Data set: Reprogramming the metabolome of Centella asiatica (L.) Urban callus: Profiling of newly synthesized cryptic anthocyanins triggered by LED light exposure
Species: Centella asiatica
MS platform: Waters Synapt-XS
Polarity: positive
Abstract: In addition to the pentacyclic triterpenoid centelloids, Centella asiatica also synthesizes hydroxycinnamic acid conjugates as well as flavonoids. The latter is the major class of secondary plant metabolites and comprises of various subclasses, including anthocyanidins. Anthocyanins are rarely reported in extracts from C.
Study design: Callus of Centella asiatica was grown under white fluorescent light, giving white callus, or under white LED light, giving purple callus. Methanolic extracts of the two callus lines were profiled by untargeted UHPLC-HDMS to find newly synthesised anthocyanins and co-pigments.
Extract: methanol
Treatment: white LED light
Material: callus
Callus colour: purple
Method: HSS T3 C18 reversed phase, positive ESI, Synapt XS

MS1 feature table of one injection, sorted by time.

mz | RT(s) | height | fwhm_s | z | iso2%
444.197 | 169 | 2.0e2 | 4 | - | -
415.106 | 169 | 3.1e2 | 1 | - | -
332.210 | 169 | 2.1e2 | 6 | - | -
471.149 | 169 | 2.0e2 | 3 | - | -
325.143 | 169 | 3.6e2 | 4 | - | -
390.220 | 169 | 2.6e2 | 3 | - | -
341.231 | 169 | 2.6e2 | 2 | - | -
395.156 | 169 | 2.4e2 | 1 | - | -
415.115 | 169 | 2.1e2 | 2 | - | -
232.108 | 170 | 4.8e2 | 6 | - | -
236.145 | 170 | 2.0e2 | 1 | - | -
325.139 | 170 | 3.6e2 | 2 | - | -
229.173 | 170 | 3.2e2 | 13 | - | -
341.225 | 170 | 2.1e2 | 1 | - | -
441.189 | 171 | 4.6e2 | 2 | 1 | -
395.147 | 171 | 3.6e2 | 1 | - | -
446.199 | 171 | 2.8e2 | 4 | - | -
446.192 | 171 | 4.4e2 | 3 | - | -
445.192 | 171 | 2.5e2 | 4 | 2 | -
280.119 | 172 | 2.9e2 | 4 | - | -
324.162 | 172 | 2.2e2 | 3 | - | -
471.143 | 172 | 2.0e2 | 2 | - | -
415.108 | 172 | 3.5e2 | 6 | - | -
214.090 | 172 | 2.4e2 | 4 | - | -
325.139 | 173 | 4.9e2 | 2 | - | -
232.111 | 173 | 4.7e2 | 2 | - | -
461.153 | 173 | 4.3e2 | 9 | - | -
183.093 | 173 | 2.8e2 | 5 | - | -
438.155 | 173 | 2.5e2 | 7 | - | -
341.227 | 173 | 2.4e2 | 2 | - | -
445.198 | 173 | 2.6e2 | 2 | - | -
145.063 | 173 | 2.3e2 | 8 | - | -
308.047 | 173 | 2.1e2 | 5 | - | -
369.064 | 173 | 4.8e2 | 4 | 1 | -
395.151 | 173 | 4.2e2 | 5 | - | -
241.174 | 173 | 4.2e2 | 2 | - | -
340.140 | 173 | 3.2e2 | 5 | - | -
424.096 | 173 | 4.1e2 | 3 | 1 | -
258.138 | 173 | 2.4e2 | 3 | - | -
349.106 | 173 | 2.4e2 | 3 | - | -
180.103 | 174 | 6.3e2 | 9 | - | -
369.060 | 174 | 5.6e2 | 3 | 1 | -
349.101 | 174 | 3.3e2 | 6 | - | -
444.197 | 174 | 2.9e2 | 3 | 2 | -
471.162 | 174 | 2.6e2 | 2 | - | -
332.649 | 174 | 2.0e2 | 2 | - | -
224.145 | 174 | 2.0e2 | 3 | - | -
436.209 | 174 | 4.6e2 | 5 | - | -
461.145 | 174 | 3.0e2 | 2 | - | -
220.103 | 174 | 2.8e2 | 6 | - | -
442.191 | 174 | 1.9e2 | 2 | - | -
163.074 | 174 | 4.8e2 | 9 | - | -
341.135 | 175 | 2.6e2 | 3 | - | -
341.219 | 175 | 2.0e2 | 2 | - | -
325.142 | 175 | 4.6e2 | 3 | - | -
205.082 | 176 | 4.0e2 | 6 | - | -
224.149 | 176 | 2.4e2 | 3 | - | -
309.126 | 176 | 2.1e2 | 2 | - | -
309.050 | 176 | 2.5e2 | 5 | - | -
269.130 | 176 | 2.1e2 | 2 | - | -
237.108 | 177 | 3.7e2 | 4 | - | -
227.150 | 177 | 2.8e2 | 2 | - | -
158.975 | 177 | 2.7e2 | 4 | - | -
205.085 | 177 | 2.8e2 | 4 | - | -
180.105 | 178 | 3.3e2 | 2 | - | -
280.120 | 179 | 2.7e2 | 7 | - | -
224.146 | 180 | 2.0e2 | 2 | - | -
438.148 | 180 | 2.0e2 | 2 | - | -
254.183 | 180 | 2.1e2 | 3 | - | -
237.152 | 181 | 2.2e2 | 4 | - | -
171.163 | 181 | 2.2e2 | 7 | - | -
323.153 | 181 | 3.5e2 | 2 | - | -
280.086 | 181 | 2.5e2 | 2 | - | -
343.114 | 182 | 2.2e2 | 2 | - | -
323.158 | 183 | 3.4e2 | 2 | - | -
201.107 | 183 | 3.0e2 | 3 | - | -
158.974 | 183 | 2.3e2 | 2 | - | -
155.095 | 184 | 2.0e2 | 5 | - | -
323.155 | 184 | 3.3e2 | 4 | - | -
337.143 | 184 | 2.1e2 | 2 | - | -
201.105 | 184 | 3.0e2 | 3 | - | -
251.130 | 185 | 2.2e2 | 6 | - | -
353.119 | 185 | 2.1e2 | 6 | - | -
237.109 | 185 | 5.1e2 | 9 | - | -
315.155 | 185 | 3.3e2 | 6 | - | -
353.112 | 185 | 2.2e2 | 4 | - | -
280.121 | 185 | 2.6e2 | 4 | - | -
281.090 | 185 | 2.3e2 | 5 | - | -
226.150 | 185 | 4.9e2 | 4 | - | -
212.121 | 185 | 3.6e2 | 3 | - | -
337.146 | 185 | 2.0e2 | 3 | - | -
280.083 | 186 | 3.1e2 | 2 | - | -
207.065 | 186 | 2.4e2 | 7 | - | -
224.148 | 187 | 2.5e2 | 6 | - | -
207.061 | 187 | 2.7e2 | 2 | - | -
258.131 | 188 | 2.9e2 | 3 | - | -
280.127 | 188 | 2.3e2 | 3 | - | -
171.165 | 188 | 2.2e2 | 7 | - | -
214.091 | 190 | 2.8e2 | 6 | - | -
183.002 | 191 | 2.2e2 | 4 | - | -
261.045 | 192 | 2.2e2 | 2 | - | -
235.140 | 193 | 2.8e2 | 5 | - | -
221.112 | 195 | 4.2e2 | 5 | - | -
233.135 | 195 | 3.3e2 | 2 | - | -
202.046 | 195 | 2.3e2 | 2 | - | -
183.000 | 195 | 2.0e2 | 2 | - | -
224.148 | 196 | 2.4e2 | 7 | - | -
235.139 | 197 | 2.1e2 | 2 | - | -
280.116 | 197 | 2.6e2 | 3 | - | -
209.146 | 198 | 2.7e2 | 1 | - | -
310.122 | 198 | 3.9e2 | 7 | - | -
202.045 | 200 | 2.3e2 | 2 | - | -
171.164 | 200 | 2.2e2 | 3 | - | -
299.014 | 200 | 2.1e2 | 4 | - | -
209.147 | 201 | 5.8e2 | 3 | - | -
280.122 | 201 | 2.5e2 | 12 | - | -
291.002 | 201 | 2.3e2 | 3 | - | -
299.019 | 201 | 2.0e2 | 2 | - | -
289.994 | 201 | 2.4e2 | 3 | - | -
224.148 | 203 | 3.0e2 | 6 | - | -
158.976 | 204 | 3.7e2 | 10 | - | -
254.180 | 204 | 2.4e2 | 4 | - | -
310.084 | 204 | 2.0e2 | 5 | - | -
209.147 | 206 | 2.7e2 | 1 | - | -
210.130 | 207 | 3.7e2 | 3 | - | -
158.017 | 207 | 2.3e2 | 5 | - | -
227.179 | 208 | 3.4e2 | 1 | - | -
366.166 | 208 | 3.3e2 | 3 | - | -
183.002 | 208 | 2.9e2 | 10 | - | -
190.125 | 208 | 2.8e2 | 3 | - | -
334.193 | 208 | 3.6e2 | 2 | - | -
241.176 | 208 | 3.6e2 | 6 | - | -
224.150 | 209 | 2.2e2 | 3 | - | -
166.066 | 210 | 3.4e2 | 2 | - | -
438.160 | 210 | 2.4e2 | 3 | - | -
284.126 | 211 | 7.1e2 | 2 | - | -
224.151 | 211 | 2.2e2 | 2 | - | -
179.086 | 211 | 2.3e2 | 3 | - | -
187.126 | 211 | 3.0e2 | 3 | - | -
347.222 | 212 | 3.4e2 | 2 | - | -
230.132 | 212 | 2.6e2 | 1 | - | -
335.187 | 212 | 2.4e2 | 2 | - | -
198.092 | 212 | 2.3e2 | 3 | - | -
276.167 | 212 | 4.3e2 | 3 | - | -
289.075 | 212 | 2.3e2 | 3 | - | -
426.201 | 212 | 6.6e2 | 1 | - | -
158.972 | 212 | 2.4e2 | 2 | - | -
484.212 | 212 | 2.2e2 | 3 | - | -
270.181 | 213 | 6.9e2 | 2 | - | -
276.171 | 213 | 3.9e2 | 3 | - | -
230.135 | 213 | 3.2e2 | 2 | - | -
373.210 | 213 | 2.9e2 | 1 | - | -
286.164 | 213 | 2.8e2 | 1 | - | -
310.120 | 213 | 2.7e2 | 4 | - | -
182.999 | 213 | 2.3e2 | 1 | - | -
205.151 | 213 | 2.0e2 | 2 | - | -
231.073 | 213 | 3.0e2 | 2 | - | -
376.158 | 213 | 2.9e2 | 2 | - | -
295.191 | 213 | 2.0e2 | 4 | - | -
371.270 | 213 | 2.5e2 | 11 | - | -
183.002 | 214 | 2.8e2 | 3 | - | -
280.118 | 214 | 2.5e2 | 3 | - | -
171.164 | 215 | 2.2e2 | 7 | - | -
224.145 | 216 | 2.0e2 | 4 | - | -
280.123 | 217 | 2.6e2 | 9 | - | -
195.130 | 217 | 2.7e2 | 1 | - | -
252.096 | 217 | 3.3e2 | 3 | - | -
315.148 | 218 | 2.1e2 | 5 | - | -
183.003 | 218 | 3.2e2 | 3 | - | -
182.098 | 220 | 2.0e2 | 3 | - | -
280.119 | 220 | 2.7e2 | 4 | - | -
322.138 | 220 | 2.4e2 | 4 | - | -
315.146 | 220 | 2.9e2 | 5 | - | -
322.141 | 221 | 2.2e2 | 4 | - | -
166.101 | 221 | 2.1e2 | 5 | - | -
183.002 | 222 | 3.9e2 | 22 | - | -
201.026 | 223 | 1.9e2 | 3 | - | -
371.273 | 224 | 3.1e2 | 5 | - | -
156.098 | 225 | 2.3e2 | 5 | - | -
195.131 | 225 | 2.5e2 | 8 | - | -
158.975 | 225 | 2.5e2 | 9 | - | -
252.093 | 226 | 3.7e2 | 23 | - | -
194.141 | 226 | 2.2e2 | 1 | - | -
158.978 | 227 | 2.6e2 | 1 | - | -
171.165 | 227 | 2.2e2 | 8 | - | -
280.120 | 227 | 3.3e2 | 8 | - | -
224.096 | 227 | 2.3e2 | 14 | - | -
194.147 | 228 | 2.3e2 | 2 | - | -
315.145 | 230 | 2.1e2 | 2 | - | -
315.143 | 233 | 2.1e2 | 1 | - | -
315.148 | 236 | 2.5e2 | 3 | - | -
280.126 | 236 | 2.5e2 | 4 | - | -
224.151 | 237 | 2.6e2 | 2 | - | -
185.002 | 237 | 2.4e2 | 5 | - | -
226.177 | 238 | 2.2e2 | 4 | - | -
158.017 | 238 | 3.0e2 | 21 | - | -
280.121 | 238 | 2.7e2 | 5 | - | -
183.000 | 240 | 4.3e2 | 3 | - | -
224.148 | 240 | 2.9e2 | 18 | - | -
171.164 | 241 | 2.6e2 | 10 | - | -
